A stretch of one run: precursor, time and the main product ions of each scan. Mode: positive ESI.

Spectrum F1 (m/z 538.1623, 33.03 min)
<moz>521.1470 505.1570 283.0841 281.0547 519.6148 282.0654</moz>
<h>1.00 0.38 0.10 0.07 0.04 0.03</h>

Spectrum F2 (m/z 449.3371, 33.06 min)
<moz>431.4056 389.3239 432.2917 391.4313 393.0607 433.2086 375.4062 405.3504 403.4280 417.4882</moz>
<h>1.00 0.26 0.12 0.10 0.10 0.07 0.06 0.06 0.05 0.05</h>

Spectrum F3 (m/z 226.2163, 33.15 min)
<moz>167.1531 166.0768 208.1590 150.1060 209.1868 141.1263 184.1597 168.1483 198.1523 122.0716</moz>
<h>1.00 0.44 0.43 0.19 0.13 0.10 0.07 0.06 0.04 0.04</h>

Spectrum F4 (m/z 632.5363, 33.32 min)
<moz>520.4879 519.4806 477.4829 476.4680 478.4757 518.5206 617.6652 614.5634 364.3179 560.5806</moz>
<h>1.00 0.49 0.13 0.07 0.07 0.07 0.04 0.03 0.03 0.02</h>

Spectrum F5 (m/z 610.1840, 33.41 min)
<moz>285.0087 355.0685 299.0607 221.0834 149.0443 239.0939 281.0501 400.9835 418.9938 344.9750</moz>
<h>1.00 0.75 0.47 0.47 0.45 0.31 0.27 0.24 0.17 0.16</h>

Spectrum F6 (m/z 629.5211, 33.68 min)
<moz>517.4687 543.5313 431.4082 518.4479 487.5695 475.4794 611.5505 599.6049 461.4048 612.5307</moz>
<h>1.00 0.22 0.18 0.09 0.08 0.07 0.05 0.04 0.04 0.03</h>

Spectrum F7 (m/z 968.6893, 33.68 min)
<moz>227.1994 171.1371 283.2620 199.1684 255.2304 111.0437</moz>
<h>1.00 0.19 0.19 0.04 0.03 0.02</h>

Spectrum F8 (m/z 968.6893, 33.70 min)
<moz>227.1999 283.3071 951.9670 951.2302 933.8702 922.2643 899.8094 883.7108 932.6820 861.7709</moz>
<h>1.00 0.37 0.18 0.10 0.04 0.04 0.04 0.03 0.03 0.03</h>

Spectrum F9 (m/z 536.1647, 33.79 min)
<moz>299.0608 281.0503 149.0443 415.0351 344.9751 359.0272 167.0549 221.0834 223.0628 341.0167</moz>
<h>1.00 0.59 0.50 0.44 0.21 0.16 0.15 0.10 0.10 0.08</h>

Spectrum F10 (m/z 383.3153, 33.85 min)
<moz>267.2526 365.4047 323.3844 137.1213 249.2139 97.1296 95.0717 285.2726 123.0636 109.0369</moz>
<h>1.00 0.77 0.32 0.25 0.21 0.19 0.17 0.14 0.13 0.12</h>

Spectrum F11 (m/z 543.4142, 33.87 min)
<moz>341.3236 342.3263 487.2969 343.3292 431.2326 123.1166 340.3204 124.1197 281.1291 125.1238</moz>
<h>1.00 0.89 0.58 0.49 0.44 0.38 0.34 0.24 0.11 0.08</h>

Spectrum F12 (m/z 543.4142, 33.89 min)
<moz>487.4079 525.4803 341.3924 342.3420 526.4137 340.4211 431.3992 343.4122 483.3960 508.4209</moz>
<h>1.00 0.73 0.73 0.70 0.46 0.35 0.33 0.22 0.20 0.19</h>

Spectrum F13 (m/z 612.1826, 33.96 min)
<moz>357.0663 355.0684 356.0690 285.0085 221.0833 149.0442 287.0055 239.0937 301.0577 299.0606</moz>
<h>1.00 0.59 0.37 0.27 0.26 0.21 0.18 0.18 0.17 0.17</h>

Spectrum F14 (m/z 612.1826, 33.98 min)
<moz>357.0860 355.0766 356.0863 595.4741 594.5883 579.2206 373.1175 593.6534 281.0742 221.0282</moz>
<h>1.00 0.56 0.39 0.11 0.09 0.09 0.06 0.05 0.04 0.04</h>

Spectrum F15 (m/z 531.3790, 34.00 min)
<moz>475.3357 513.4679 514.5590 471.4843 473.5178 489.4824 419.2446 399.3282 523.2192 455.5276</moz>
<h>1.00 0.44 0.14 0.09 0.08 0.08 0.07 0.06 0.06 0.05</h>

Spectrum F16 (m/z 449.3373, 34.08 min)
<moz>431.4086 389.4408 432.3316 413.3627 391.3957 403.3900 433.2422 361.3043 375.4123 393.3068</moz>
<h>1.00 0.20 0.13 0.11 0.09 0.07 0.06 0.06 0.06 0.05</h>

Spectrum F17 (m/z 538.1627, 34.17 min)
<moz>301.0578 417.0334 299.0605 149.0443 283.0473 281.0502 300.0609 104.1067 167.0547 282.0506</moz>
<h>1.00 0.98 0.85 0.65 0.52 0.47 0.41 0.41 0.22 0.22</h>

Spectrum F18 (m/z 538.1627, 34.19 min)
<moz>521.1257 505.1734 283.0141 281.0260 521.7890 282.1146 519.3771 504.0853</moz>
<h>1.00 0.34 0.09 0.08 0.04 0.03 0.03 0.02</h>

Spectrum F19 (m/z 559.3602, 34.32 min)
<moz>503.3883 541.3749 542.4675 499.2898 501.4750 500.2888 524.4826 474.2440 502.4369 485.4767</moz>
<h>1.00 0.61 0.42 0.18 0.15 0.10 0.09 0.09 0.09 0.08</h>

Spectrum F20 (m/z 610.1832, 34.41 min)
<moz>355.0685 285.0087 221.0833 299.0607 239.0938 149.0443 281.0502 400.9832 415.0349 418.9940</moz>
<h>1.00 0.27 0.24 0.21 0.16 0.16 0.13 0.11 0.10 0.07</h>

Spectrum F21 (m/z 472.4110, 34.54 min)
<moz>455.4215 454.3853 417.2915 387.1795 346.2567 412.3788 414.3263 345.3263 437.4036 251.2153</moz>
<h>1.00 0.52 0.21 0.20 0.13 0.12 0.09 0.07 0.07 0.07</h>

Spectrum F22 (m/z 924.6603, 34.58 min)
<moz>227.1997 283.2623 171.1373 199.1683 255.2309</moz>
<h>1.00 0.17 0.15 0.03 0.03</h>

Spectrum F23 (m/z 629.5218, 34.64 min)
<moz>629.5200 517.3959 431.3355 543.4598 475.3978 487.3976 461.3338 614.4973 363.2735 557.4762</moz>
<h>1.00 0.37 0.19 0.08 0.08 0.03 0.03 0.02 0.02 0.01</h>

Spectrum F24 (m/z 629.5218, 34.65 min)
<moz>517.4656 431.4229 543.5695 487.4886 475.4993 461.4220 518.2922 364.3387</moz>
<h>1.00 0.20 0.16 0.08 0.06 0.05 0.05 0.04</h>

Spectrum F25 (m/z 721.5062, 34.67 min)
<moz>184.0725 185.0765 578.4278 551.3318 255.1237 534.5797 112.1511 635.3386 325.2975 484.2408</moz>
<h>1.00 0.11 0.07 0.07 0.06 0.06 0.06 0.06 0.06 0.06</h>

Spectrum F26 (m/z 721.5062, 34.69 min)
<moz>703.5240 571.4447 661.6696 704.4156 702.8191 647.4293 597.6404 685.6022 678.1661 663.5161</moz>
<h>1.00 0.98 0.53 0.40 0.39 0.24 0.24 0.24 0.23 0.22</h>

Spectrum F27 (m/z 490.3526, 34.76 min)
<moz>473.4063 472.5682 455.3856 329.0558 471.8775 430.4689 432.5173 434.5014 474.1654 371.3687</moz>
<h>1.00 0.31 0.28 0.15 0.10 0.05 0.03 0.03 0.03 0.03</h>

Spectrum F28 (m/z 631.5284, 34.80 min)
<moz>519.5067 518.5132 545.5595 433.4341 432.4366 517.5084 476.4788 544.5401 477.5032 489.4979</moz>
<h>1.00 0.58 0.15 0.14 0.13 0.09 0.08 0.07 0.06 0.06</h>

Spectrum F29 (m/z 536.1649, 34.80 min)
<moz>299.0607 281.0501 149.0443 415.0349 344.9749 359.0272 167.0548 223.0626 221.0832 341.0164</moz>
<h>1.00 0.58 0.51 0.47 0.21 0.16 0.15 0.11 0.10 0.08</h>

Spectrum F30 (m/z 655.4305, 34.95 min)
<moz>599.4232 637.6703 597.6055 543.5035 638.5655 595.5244 535.2830 619.5748 623.5950 567.4460</moz>
<h>1.00 0.61 0.60 0.34 0.25 0.22 0.21 0.21 0.19 0.17</h>

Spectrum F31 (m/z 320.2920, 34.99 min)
<moz>302.2205 303.1987 260.2539 209.0706 264.2794 304.1006 257.2586 285.2101 137.0590 288.3410</moz>
<h>1.00 0.28 0.16 0.16 0.11 0.09 0.09 0.08 0.08 0.07</h>

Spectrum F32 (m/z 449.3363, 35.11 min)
<moz>431.4361 389.3340 432.5010 413.4362 391.4205 419.4768 407.4218 123.1316 417.4051 433.2503</moz>
<h>1.00 0.18 0.16 0.13 0.13 0.10 0.09 0.08 0.07 0.07</h>

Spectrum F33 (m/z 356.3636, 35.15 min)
<moz>338.3875 339.2760 268.1089 296.3710 295.3188 297.2902 314.3216 267.1666 340.2216 269.0666</moz>
<h>1.00 0.74 0.23 0.22 0.13 0.10 0.07 0.07 0.07 0.06</h>

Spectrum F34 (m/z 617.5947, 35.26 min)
<moz>600.4714 617.5936 599.4940 227.1308 255.2319 581.6165 559.4793 557.3346 573.5090 485.3775</moz>
<h>1.00 0.98 0.89 0.67 0.57 0.17 0.17 0.16 0.16 0.13</h>

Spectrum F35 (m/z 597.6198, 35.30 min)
<moz>579.4917 299.3311 489.4445 505.3429 300.3155 298.3134 580.6089 487.3836 341.1335 251.1475</moz>
<h>1.00 0.56 0.35 0.34 0.29 0.29 0.27 0.21 0.11 0.09</h>

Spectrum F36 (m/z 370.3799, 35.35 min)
<moz>355.1093 259.1501 353.3169 241.2466 128.9811 335.4062 315.1524 147.0844 354.4245 283.2038</moz>
<h>1.00 0.89 0.84 0.23 0.19 0.17 0.14 0.13 0.12 0.09</h>

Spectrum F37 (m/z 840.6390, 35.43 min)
<moz>227.1615 655.6400 823.7404 359.2852 822.7635 271.2748</moz>
<h>1.00 0.12 0.07 0.06 0.05 0.03</h>

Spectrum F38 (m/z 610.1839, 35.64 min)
<moz>356.0691 355.0687 285.0087 221.0834 286.0087 149.0444 299.0609 239.0940 300.0612 222.0837</moz>
<h>1.00 0.68 0.33 0.31 0.27 0.25 0.23 0.19 0.18 0.15</h>

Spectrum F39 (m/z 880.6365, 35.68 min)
<moz>227.1996 171.1373 283.2623 255.2310 111.0437 199.1680</moz>
<h>1.00 0.12 0.12 0.03 0.02 0.02</h>

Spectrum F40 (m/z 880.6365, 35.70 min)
<moz>227.1756 283.3183 863.7944 862.6895 793.6532 255.3045</moz>
<h>1.00 0.23 0.16 0.07 0.05 0.04</h>

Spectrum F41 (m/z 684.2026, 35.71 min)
<moz>359.0273 149.0443 341.0165 225.0420 285.0086 221.0834 355.0682 239.0940 299.0605 167.0548</moz>
<h>1.00 0.54 0.50 0.43 0.42 0.35 0.27 0.27 0.21 0.16</h>

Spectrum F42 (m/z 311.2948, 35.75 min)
<moz>293.2209 269.3303 294.3496 241.2950 123.1219 211.2706 227.2326 276.2169 191.2070 253.2596</moz>
<h>1.00 0.19 0.15 0.10 0.10 0.09 0.09 0.08 0.08 0.08</h>

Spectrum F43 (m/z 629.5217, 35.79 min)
<moz>629.5196 517.3954 431.3350 543.4595 475.3974 461.3332 487.3978 363.2733 614.4955 557.4750</moz>
<h>1.00 0.35 0.18 0.07 0.07 0.03 0.02 0.02 0.02 0.01</h>

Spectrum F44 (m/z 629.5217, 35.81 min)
<moz>517.4691 431.3956 543.5761 629.5153 487.5005 475.4919 611.5834 461.3782 518.1470 612.6095</moz>
<h>1.00 0.21 0.15 0.12 0.07 0.06 0.05 0.05 0.05 0.05</h>

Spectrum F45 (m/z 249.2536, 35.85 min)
<moz>132.1439 118.1286</moz>
<h>1.00 0.26</h>

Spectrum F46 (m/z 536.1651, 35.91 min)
<moz>299.0608 281.0503 149.0444 415.0352 344.9752 167.0549 359.0275 221.0835 223.0628 341.0164</moz>
<h>1.00 0.57 0.51 0.46 0.21 0.16 0.16 0.09 0.09 0.09</h>

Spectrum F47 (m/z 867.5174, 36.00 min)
<moz>385.3364 849.7296 782.6616 695.5651 255.2461 506.4268 831.7087 483.2787 835.6776 780.8395</moz>
<h>1.00 0.53 0.52 0.19 0.13 0.13 0.13 0.12 0.11 0.11</h>

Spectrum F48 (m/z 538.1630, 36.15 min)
<moz>301.0577 149.0443 299.0608 283.0475 281.0503 346.9729 300.0610 167.0548 151.0409 417.0334</moz>
<h>1.00 0.97 0.89 0.54 0.49 0.47 0.36 0.31 0.29 0.24</h>

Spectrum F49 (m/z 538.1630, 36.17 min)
<moz>521.1663 505.1589 283.0500 281.0599 282.0385 519.6032</moz>
<h>1.00 0.35 0.09 0.08 0.04 0.03</h>

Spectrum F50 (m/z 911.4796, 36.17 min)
<moz>911.4760 509.2016 527.2118 373.2097 176.9915 583.2371 124.9370 227.1996 198.9736 561.2577</moz>
<h>1.00 0.49 0.23 0.03 0.03 0.03 0.02 0.02 0.01 0.01</h>

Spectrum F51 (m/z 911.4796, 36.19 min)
<moz>509.3054 510.2900 893.6875 527.3613 894.6003</moz>
<h>1.00 0.18 0.04 0.04 0.02</h>

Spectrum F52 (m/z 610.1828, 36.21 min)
<moz>355.0685 285.0086 221.0834 299.0607 239.0939 149.0443 281.0501 415.0349 400.9832 418.9940</moz>
<h>1.00 0.27 0.26 0.23 0.16 0.16 0.13 0.10 0.10 0.08</h>

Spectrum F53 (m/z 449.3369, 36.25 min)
<moz>431.5119 432.3609 389.4058 433.1850 413.5056 430.5037 403.4577 404.7224 123.0997 417.4944</moz>
<h>1.00 0.19 0.09 0.09 0.08 0.06 0.05 0.05 0.05 0.05</h>

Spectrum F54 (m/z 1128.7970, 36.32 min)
<moz>255.2803 1111.8960 227.1766 387.4160 885.8984 1110.7380 359.2835 299.3442 287.1449 857.7738</moz>
<h>1.00 0.40 0.12 0.07 0.05 0.05 0.04 0.04 0.03 0.03</h>

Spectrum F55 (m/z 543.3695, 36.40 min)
<moz>525.4057 526.4454 483.3876 485.5417 487.3460 496.3929 507.4599 455.4398 467.3907 508.4915</moz>
<h>1.00 0.40 0.28 0.20 0.17 0.11 0.11 0.10 0.09 0.08</h>

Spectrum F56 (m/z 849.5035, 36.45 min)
<moz>385.4205 831.7634 293.2835 762.6669 831.1293 790.8105 775.5913 793.6577 311.2934 813.6971</moz>
<h>1.00 0.80 0.29 0.26 0.25 0.19 0.19 0.16 0.15 0.15</h>

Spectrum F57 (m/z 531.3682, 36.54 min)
<moz>513.5177 475.4294 471.3565 473.4969 512.7791 514.3439 487.5387 457.4787 495.4835 419.4622</moz>
<h>1.00 0.48 0.33 0.23 0.17 0.17 0.13 0.10 0.08 0.08</h>

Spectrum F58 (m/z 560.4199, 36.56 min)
<moz>542.5430 543.4498 473.4151 525.3972 541.6233 501.4193 442.3827 528.4608 500.3818 504.4658</moz>
<h>1.00 0.97 0.52 0.45 0.35 0.28 0.27 0.21 0.20 0.19</h>

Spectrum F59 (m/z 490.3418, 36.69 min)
<moz>106.8928 308.0572 375.8222 204.9380 109.9638 257.7774 384.1488 202.1186 217.0979</moz>
<h>1.00 0.85 0.82 0.75 0.74 0.70 0.65 0.65 0.61</h>

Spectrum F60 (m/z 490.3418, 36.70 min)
<moz>472.4461 473.4458 455.3182 430.4414 432.3940 401.9688 405.3500 403.2405 434.4275 433.3622</moz>
<h>1.00 0.71 0.20 0.17 0.16 0.15 0.13 0.13 0.13 0.10</h>

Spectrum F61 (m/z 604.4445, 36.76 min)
<moz>132.1266 587.5077 586.5981 545.3766 546.5747 568.5079 544.3693 474.4387 517.5978 413.3872</moz>
<h>1.00 0.68 0.55 0.24 0.19 0.17 0.15 0.12 0.11 0.09</h>

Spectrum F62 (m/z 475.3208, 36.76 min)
<moz>363.1975 419.2596 362.1944 418.2563 475.3245 361.1907 306.1314 307.1339 123.1161</moz>
<h>1.00 0.80 0.62 0.25 0.19 0.11 0.03 0.03 0.02</h>

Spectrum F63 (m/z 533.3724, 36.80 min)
<moz>474.3969 515.4799 473.3803 516.5253 475.4661 501.4985 524.9705 497.4615 459.3914 445.4537</moz>
<h>1.00 0.60 0.24 0.20 0.16 0.09 0.09 0.07 0.07 0.05</h>

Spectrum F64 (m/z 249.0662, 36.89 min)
<moz>132.0798 118.0759 231.1311 189.1845 132.8732 203.0959 175.1384 161.0528 171.0761 109.1261</moz>
<h>1.00 0.29 0.16 0.05 0.04 0.03 0.03 0.02 0.02 0.02</h>

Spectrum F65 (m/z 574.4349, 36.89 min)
<moz>102.1274 227.1993 255.2306 199.1684 283.2617 256.2350 102.0913 228.2029 284.2638 417.2566</moz>
<h>1.00 0.15 0.14 0.07 0.05 0.04 0.03 0.03 0.03 0.03</h>

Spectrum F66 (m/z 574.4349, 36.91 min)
<moz>516.4620 556.6340 557.4884 515.3766 555.6782 227.2731 473.4678 539.5889 489.5041 199.2197</moz>
<h>1.00 0.89 0.63 0.42 0.33 0.25 0.25 0.16 0.15 0.14</h>

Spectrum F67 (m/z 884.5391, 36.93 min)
<moz>866.8054 799.5798 867.7340 797.7366 847.6260 826.8838 841.6702 868.8264 824.0826 810.5123</moz>
<h>1.00 0.92 0.91 0.66 0.39 0.37 0.37 0.32 0.27 0.26</h>

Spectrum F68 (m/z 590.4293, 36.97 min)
<moz>573.6046 572.8075 530.4132 555.1226 532.5989 505.5027 558.3850 492.3839 582.1577 531.5582</moz>
<h>1.00 0.33 0.10 0.07 0.05 0.04 0.04 0.04 0.04 0.04</h>

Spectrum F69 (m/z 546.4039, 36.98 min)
<moz>417.2535 361.1909 364.1734 133.0855 473.3158 291.2302 363.1709 165.0899 247.2048 123.0802</moz>
<h>1.00 0.71 0.47 0.44 0.43 0.32 0.25 0.22 0.22 0.21</h>

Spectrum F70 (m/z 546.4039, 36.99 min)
<moz>473.4002 529.4630 528.5200 490.3553 527.5700 487.3635 537.9858 420.2966 488.3637 474.3941</moz>
<h>1.00 0.93 0.26 0.16 0.09 0.07 0.06 0.05 0.05 0.05</h>

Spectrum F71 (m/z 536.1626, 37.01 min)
<moz>299.0607 281.0502 149.0443 415.0350 344.9750 359.0272 167.0549 223.0626 221.0834 341.0168</moz>
<h>1.00 0.57 0.51 0.44 0.20 0.16 0.15 0.10 0.10 0.08</h>

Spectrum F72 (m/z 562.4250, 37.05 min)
<moz>467.3025 544.5659 545.4311 543.6456 503.4377 502.4771 475.5165 504.4190 527.5018 477.5090</moz>
<h>1.00 0.93 0.46 0.21 0.18 0.17 0.17 0.15 0.14 0.13</h>

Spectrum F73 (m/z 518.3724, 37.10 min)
<moz>361.1912 417.2536 305.1292 473.3155</moz>
<h>1.00 0.37 0.10 0.05</h>

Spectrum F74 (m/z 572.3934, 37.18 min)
<moz>514.3417 458.2796 100.1118 133.0857 402.2163 203.1162 501.4884 227.9184 267.8615 428.9437</moz>
<h>1.00 0.15 0.12 0.05 0.03 0.03 0.03 0.02 0.02 0.02</h>

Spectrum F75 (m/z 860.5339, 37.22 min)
<moz>843.8439 773.6923 842.7773 675.6428 801.6909 759.8226 824.9264 852.2057 800.4387 467.0982</moz>
<h>1.00 0.41 0.26 0.23 0.13 0.09 0.09 0.08 0.08 0.08</h>

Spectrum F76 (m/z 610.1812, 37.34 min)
<moz>355.0684 285.0086 221.0833 299.0606 149.0443 239.0938 281.0500 415.0348 400.9830 418.9939</moz>
<h>1.00 0.28 0.25 0.22 0.16 0.15 0.11 0.10 0.09 0.07</h>

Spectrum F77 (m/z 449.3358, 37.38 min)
<moz>431.4439 419.4523 413.4727 432.4340 433.2691 391.4586 389.3608 393.4321 375.3922 321.2173</moz>
<h>1.00 0.22 0.14 0.14 0.09 0.08 0.07 0.07 0.06 0.06</h>

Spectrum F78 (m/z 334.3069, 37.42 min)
<moz>316.2787 317.2390 171.1212 169.1537 97.0835 299.2007 115.0545 101.1135 123.1083 274.3072</moz>
<h>1.00 0.94 0.19 0.17 0.16 0.16 0.16 0.15 0.13 0.12</h>

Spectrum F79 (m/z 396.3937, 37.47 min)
<moz>378.4370 379.4148 368.3616 350.3385 337.2612 354.3975 360.2768 364.3870 351.2576 234.2796</moz>
<h>1.00 0.28 0.21 0.10 0.09 0.09 0.09 0.06 0.05 0.04</h>

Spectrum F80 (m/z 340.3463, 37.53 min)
<moz>323.3566 322.3496 305.3557 304.3346 241.2359 227.2596 269.2840 255.2496 282.3095 283.3003</moz>
<h>1.00 0.66 0.47 0.36 0.04 0.04 0.04 0.04 0.03 0.03</h>

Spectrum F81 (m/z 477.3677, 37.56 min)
<moz>459.4550 460.3310 421.3516 419.2133 417.4160 458.4862 403.3175 431.4671 151.1661 441.3909</moz>
<h>1.00 0.34 0.15 0.15 0.13 0.10 0.08 0.06 0.06 0.05</h>

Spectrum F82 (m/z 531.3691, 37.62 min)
<moz>513.3542 475.3520 471.3656 514.4601 473.3815 487.5326 459.4254 403.2080 488.4706 419.3591</moz>
<h>1.00 0.53 0.30 0.23 0.21 0.18 0.18 0.15 0.12 0.11</h>

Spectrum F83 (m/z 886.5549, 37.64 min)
<moz>509.3337 485.3517 869.6239 868.5842 827.8035 801.8318 701.5970 549.1793 703.0806 756.6932</moz>
<h>1.00 0.90 0.58 0.32 0.20 0.16 0.16 0.12 0.11 0.10</h>

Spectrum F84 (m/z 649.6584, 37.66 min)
<moz>338.3269 312.3636 631.6298 589.5322 632.6130 591.6171 641.0988 614.5432 561.5536 617.7147</moz>
<h>1.00 0.40 0.33 0.15 0.09 0.07 0.06 0.06 0.05 0.05</h>

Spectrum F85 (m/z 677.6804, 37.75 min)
<moz>339.4129 338.4070 340.4044 659.6641 321.3889</moz>
<h>1.00 0.49 0.45 0.07 0.02</h>

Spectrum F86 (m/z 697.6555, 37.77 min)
<moz>679.5682 599.6801 680.6597 360.3845 637.6483 639.7462 600.7513 349.3148 567.0422 681.5620</moz>
<h>1.00 0.89 0.81 0.45 0.41 0.36 0.27 0.24 0.24 0.23</h>

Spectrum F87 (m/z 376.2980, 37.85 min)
<moz>359.3980 358.3838 341.3074 316.2349 137.1393 165.1903 313.2981 157.0752 321.2453 318.2695</moz>
<h>1.00 0.75 0.39 0.24 0.18 0.12 0.11 0.11 0.11 0.09</h>

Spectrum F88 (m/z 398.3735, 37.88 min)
<moz>380.4225 338.3718 381.3609 299.2160 128.1262 284.9969 309.2481 356.4284 362.4028 339.3541</moz>
<h>1.00 0.63 0.49 0.25 0.13 0.13 0.10 0.09 0.09 0.07</h>

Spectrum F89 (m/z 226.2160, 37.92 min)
<moz>209.1824 167.1850 208.1678 166.0812 168.1013 141.0619 142.1866 210.0188 123.1085 170.2019</moz>
<h>1.00 0.84 0.33 0.32 0.10 0.10 0.07 0.06 0.05 0.05</h>

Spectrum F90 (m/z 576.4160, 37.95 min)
<moz>558.5557 559.5189 557.7275 516.4512 518.4609 541.4165 533.3951 517.6100 489.1912 239.1076</moz>
<h>1.00 0.62 0.43 0.20 0.18 0.18 0.17 0.14 0.11 0.11</h>

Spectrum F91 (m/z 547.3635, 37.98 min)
<moz>529.5213 530.4646 489.4425 528.5650 511.4733 487.3847 459.5090 501.5742 503.3736 473.5592</moz>
<h>1.00 0.63 0.21 0.18 0.13 0.11 0.11 0.10 0.09 0.06</h>

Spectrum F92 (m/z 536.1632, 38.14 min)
<moz>299.0609 281.0503 149.0444 415.0352 344.9752 167.0549 359.0273 223.0629 221.0835 341.0167</moz>
<h>1.00 0.58 0.48 0.45 0.21 0.16 0.16 0.10 0.10 0.08</h>

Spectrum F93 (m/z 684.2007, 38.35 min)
<moz>359.0274 355.0685 341.0167 429.0873 225.0421 221.0833 149.0443 239.0940 285.0086 299.0605</moz>
<h>1.00 0.61 0.46 0.36 0.32 0.31 0.29 0.22 0.21 0.17</h>

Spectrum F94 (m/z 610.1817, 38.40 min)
<moz>355.0687 285.0087 221.0835 299.0608 239.0940 149.0444 281.0503 400.9834 415.0351 418.9938</moz>
<h>1.00 0.28 0.24 0.22 0.17 0.15 0.12 0.10 0.10 0.08</h>

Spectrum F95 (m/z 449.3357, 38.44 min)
<moz>431.4182 419.4313 391.3501 432.4132 389.2878 433.2142 413.3890 393.3630 375.2615 392.4753</moz>
<h>1.00 0.18 0.15 0.11 0.09 0.08 0.08 0.06 0.06 0.05</h>

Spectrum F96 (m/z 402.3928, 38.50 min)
<moz>115.0438 385.2959 384.2242 367.3150 97.0632 342.2241 271.1560 347.1522 325.2154 133.1108</moz>
<h>1.00 0.81 0.43 0.24 0.13 0.09 0.09 0.09 0.09 0.08</h>

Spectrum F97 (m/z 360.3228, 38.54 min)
<moz>343.1696 342.3040 305.2145 325.2242 159.0525 302.2442 288.1945 192.1448 286.9956 307.2230</moz>
<h>1.00 0.50 0.25 0.15 0.09 0.07 0.07 0.06 0.06 0.06</h>

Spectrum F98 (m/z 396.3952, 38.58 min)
<moz>323.3873 378.3891 354.4216 336.4113 379.3921 324.3352 337.4152 350.3754 295.2028 321.2337</moz>
<h>1.00 0.62 0.43 0.38 0.25 0.09 0.06 0.06 0.06 0.05</h>

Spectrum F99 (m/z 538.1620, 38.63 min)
<moz>301.0578 299.0605 149.0443 417.0331 283.0472 281.0500 300.0607 346.9725 282.0509 151.0409</moz>
<h>1.00 0.88 0.80 0.56 0.55 0.46 0.40 0.33 0.25 0.24</h>

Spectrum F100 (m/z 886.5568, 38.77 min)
<moz>868.7764 509.4331 851.3878 799.6461 701.5184 626.6795 713.6025 843.3511 829.7445 826.6946</moz>
<h>1.00 0.67 0.59 0.43 0.40 0.37 0.36 0.33 0.33 0.30</h>

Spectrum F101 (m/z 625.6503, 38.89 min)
<moz>313.3376 314.3548 312.3361 607.5616 567.4581 608.4147 565.4497 569.3610 315.0078</moz>
<h>1.00 0.59 0.49 0.10 0.05 0.04 0.03 0.03 0.02</h>

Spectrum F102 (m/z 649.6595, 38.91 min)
<moz>631.6094 589.3790 632.6292 591.5916 338.3959 184.1106 519.4973 593.4075 565.3257 561.7687</moz>
<h>1.00 0.66 0.45 0.29 0.25 0.18 0.18 0.17 0.15 0.15</h>

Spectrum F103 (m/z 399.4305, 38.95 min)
<moz>299.2161 255.2941 381.3857 273.2537 199.1231 129.1060 231.2433 382.4564 311.3537 367.2687</moz>
<h>1.00 0.70 0.39 0.20 0.13 0.10 0.09 0.07 0.04 0.04</h>

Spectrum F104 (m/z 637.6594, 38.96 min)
<moz>581.2402 525.1819 393.0834 337.0238 248.8379 513.4393 123.0403 340.9136 495.8221 171.1621</moz>
<h>1.00 0.39 0.16 0.08 0.07 0.07 0.06 0.06 0.06 0.06</h>

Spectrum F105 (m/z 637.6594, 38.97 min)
<moz>326.3741 581.3580 312.3519 619.6520 620.6397 577.5805 582.3306 327.2744 629.1200 579.8889</moz>
<h>1.00 0.31 0.24 0.08 0.07 0.05 0.05 0.04 0.03 0.02</h>

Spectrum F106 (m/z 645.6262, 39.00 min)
<moz>334.2990 627.5754 533.5343 628.6416 585.5722 557.4018 532.5742 542.4706 589.5474 587.4757</moz>
<h>1.00 0.17 0.09 0.08 0.04 0.04 0.03 0.03 0.03 0.02</h>

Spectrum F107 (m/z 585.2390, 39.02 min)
<moz>568.1262 211.2303 340.0387 566.5783 371.2928 568.7439 525.4545</moz>
<h>1.00 0.19 0.12 0.06 0.03 0.03 0.02</h>

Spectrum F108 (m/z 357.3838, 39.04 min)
<moz>312.3392 339.1740 245.1933 340.1616 115.0243 311.3806 313.1500 301.2389 133.1705 297.1789</moz>
<h>1.00 0.67 0.45 0.26 0.17 0.11 0.10 0.09 0.09 0.09</h>

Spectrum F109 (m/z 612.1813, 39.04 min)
<moz>357.0662 355.0684 356.0689 221.0833 285.0085 149.0442 287.0054 299.0607 239.0937 301.0579</moz>
<h>1.00 0.64 0.37 0.29 0.23 0.22 0.19 0.19 0.17 0.15</h>

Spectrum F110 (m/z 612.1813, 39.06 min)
<moz>357.1332 355.0789 356.1221 594.7300 579.2274 595.5899 373.1333 593.5163 221.1179 371.2477</moz>
<h>1.00 0.57 0.39 0.14 0.11 0.08 0.06 0.06 0.04 0.04</h>

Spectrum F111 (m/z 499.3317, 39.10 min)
<moz>443.2692 387.2068 499.3316</moz>
<h>1.00 0.18 0.11</h>

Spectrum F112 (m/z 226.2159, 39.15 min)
<moz>167.1453 166.1703 208.1881 150.1254 86.0338 209.1155 141.1460 123.0689 155.1482 169.2071</moz>
<h>1.00 0.48 0.28 0.21 0.18 0.15 0.09 0.06 0.04 0.04</h>

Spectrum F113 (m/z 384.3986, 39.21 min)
<moz>384.4022 366.3974 323.3342 367.3513 338.4024 324.4022 328.3392 271.3075 339.3750 311.3747</moz>
<h>1.00 0.55 0.47 0.41 0.19 0.07 0.06 0.04 0.04 0.03</h>

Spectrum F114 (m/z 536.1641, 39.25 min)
<moz>299.0608 281.0502 149.0443 415.0351 344.9750 167.0549 359.0273 223.0627 221.0834 341.0168</moz>
<h>1.00 0.59 0.48 0.45 0.21 0.16 0.15 0.10 0.10 0.08</h>

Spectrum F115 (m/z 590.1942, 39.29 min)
<moz>573.4991 572.5294 571.5955 529.6979 531.5457 532.5453 527.5742 501.3638 553.6096 515.6517</moz>
<h>1.00 0.28 0.20 0.09 0.08 0.06 0.04 0.04 0.04 0.04</h>

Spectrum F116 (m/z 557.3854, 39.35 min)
<moz>539.3352 501.4410 540.5334 499.3906 371.4474 549.3340 497.4457 427.3431 472.2948 369.3336</moz>
<h>1.00 0.46 0.37 0.17 0.11 0.10 0.08 0.07 0.07 0.07</h>

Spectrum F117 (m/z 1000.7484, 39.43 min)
<moz>227.1994 255.2307</moz>
<h>1.00 0.98</h>

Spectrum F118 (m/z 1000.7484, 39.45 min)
<moz>255.1649 227.1621 983.8802 255.8187 387.4476 299.2515 1000.7572 359.2544 915.7252</moz>
<h>1.00 0.56 0.13 0.06 0.06 0.05 0.05 0.05 0.04</h>

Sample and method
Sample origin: Homo sapiens
Instrument: LTQ Orbitrap Velos
Time: 12 h
Method: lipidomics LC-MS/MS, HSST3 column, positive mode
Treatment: icMERS-CoV infection
Material: primary lung fibroblasts
Study: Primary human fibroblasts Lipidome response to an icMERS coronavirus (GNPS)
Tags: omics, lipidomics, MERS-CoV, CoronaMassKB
